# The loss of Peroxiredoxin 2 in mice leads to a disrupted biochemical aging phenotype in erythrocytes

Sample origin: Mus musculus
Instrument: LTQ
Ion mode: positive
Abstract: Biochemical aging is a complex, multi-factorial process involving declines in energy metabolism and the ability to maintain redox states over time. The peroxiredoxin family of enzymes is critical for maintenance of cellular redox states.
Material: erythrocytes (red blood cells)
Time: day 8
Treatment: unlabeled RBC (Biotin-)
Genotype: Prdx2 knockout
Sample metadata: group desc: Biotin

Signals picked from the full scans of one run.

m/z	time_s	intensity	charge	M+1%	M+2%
794.9	286	8.2e4	1	54	-
900.2	286	7.9e4	1	77	-
781.7	286	7.7e4	-	-	-
789.5	286	3.4e5	1	34	-
638.3	286	3.3e5	1	40	19
999.7	286	2.2e5	-	-	-
793.1	286	1.5e5	1	65	-
768.2	286	1.1e5	1	48	-
542.3	286	1.0e5	-	-	-
528.3	286	9.4e4	1	19	-
795.3	286	8.9e4	-	-	-
765.4	286	8.4e4	-	-	-
812.0	286	8.0e4	-	-	-
534.8	286	7.8e4	-	-	-
647.0	287	3.0e5	1	61	-
805.5	287	1.4e5	1	47	-
816.4	287	1.0e5	-	-	-
171.1	287	1.0e5	-	-	-
835.0	287	9.9e4	-	-	-
857.4	287	8.6e4	-	-	-
956.6	287	8.2e4	1	63	-
643.5	287	8.0e4	-	-	-
633.3	287	7.7e4	-	-	-
835.6	287	7.5e4	-	-	-
655.9	287	3.1e5	-	-	-
886.1	287	2.2e5	-	-	-
656.8	287	2.2e5	-	-	-
550.4	287	1.3e5	-	-	-
549.7	287	1.3e5	-	-	-
890.9	287	1.2e5	-	-	-
188.0	287	8.8e4	-	-	-
884.8	287	8.0e4	-	-	-
664.7	287	3.5e5	1	34	-
565.2	287	2.5e5	-	-	-
564.3	287	2.4e5	-	-	-
557.0	287	1.9e5	-	-	-
666.7	287	1.4e5	1	60	-
826.2	287	1.3e5	1	63	-
652.6	287	1.2e5	-	-	-
158.2	287	8.6e4	-	-	-
